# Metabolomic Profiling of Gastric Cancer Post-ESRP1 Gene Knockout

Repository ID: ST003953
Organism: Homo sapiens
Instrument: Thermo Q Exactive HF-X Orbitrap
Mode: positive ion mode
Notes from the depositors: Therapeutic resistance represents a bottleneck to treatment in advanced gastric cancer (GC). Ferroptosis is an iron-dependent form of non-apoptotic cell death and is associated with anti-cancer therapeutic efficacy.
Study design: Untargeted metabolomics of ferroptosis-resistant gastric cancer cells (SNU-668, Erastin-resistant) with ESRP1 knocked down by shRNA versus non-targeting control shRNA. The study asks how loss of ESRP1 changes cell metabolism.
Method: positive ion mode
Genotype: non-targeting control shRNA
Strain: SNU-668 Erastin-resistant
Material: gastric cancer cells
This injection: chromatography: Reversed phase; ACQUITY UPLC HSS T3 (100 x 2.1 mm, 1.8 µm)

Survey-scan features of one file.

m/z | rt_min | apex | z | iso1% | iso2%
215.983 | 7.68 | 2.6e6 | - | - | -
104.563 | 7.68 | 2.4e6 | - | - | -
90.507 | 7.68 | 2.4e6 | - | - | -
169.026 | 7.68 | 2.0e6 | - | - | -
104.062 | 7.69 | 1.3e7 | - | - | -
145.017 | 7.69 | 4.3e6 | - | - | -
111.550 | 7.69 | 4.0e6 | - | - | -
158.049 | 7.69 | 2.9e6 | - | - | -
232.971 | 7.69 | 2.6e6 | - | - | -
210.128 | 7.69 | 2.3e6 | - | - | -
271.976 | 7.69 | 2.2e6 | - | - | -
140.038 | 7.69 | 2.2e6 | - | - | -
117.022 | 7.69 | 2.1e6 | - | - | -
286.018 | 7.69 | 1.9e6 | - | - | -
214.004 | 7.69 | 1.9e6 | - | - | -
254.978 | 7.69 | 1.4e6 | - | - | -
303.034 | 7.69 | 1.4e6 | - | - | -
186.043 | 7.70 | 1.2e7 | - | - | -
81.521 | 7.70 | 8.1e6 | - | - | -
97.992 | 7.70 | 5.4e6 | - | - | -
291.007 | 7.70 | 3.1e6 | - | - | -
247.956 | 7.70 | 2.8e6 | - | - | -
197.079 | 7.70 | 2.7e6 | - | - | -
339.237 | 7.70 | 1.9e6 | - | - | -
73.521 | 7.70 | 1.7e6 | - | - | -
102.034 | 7.70 | 1.5e7 | - | - | -
90.526 | 7.70 | 1.3e7 | - | - | -
414.305 | 7.70 | 3.7e6 | - | - | -
151.071 | 7.70 | 3.3e6 | - | - | -
82.552 | 7.70 | 3.0e6 | - | - | -
170.108 | 7.70 | 2.2e6 | - | - | -
369.937 | 7.70 | 1.7e6 | - | - | -
119.988 | 7.71 | 2.8e6 | - | - | -
284.021 | 7.71 | 2.2e6 | - | - | -
164.032 | 7.71 | 2.0e6 | - | - | -
246.022 | 7.71 | 1.8e6 | - | - | -
160.018 | 7.71 | 1.8e6 | - | - | -
176.032 | 7.71 | 1.5e6 | - | - | -
190.101 | 7.72 | 2.2e6 | - | - | -
265.252 | 7.72 | 1.9e6 | - | - | -
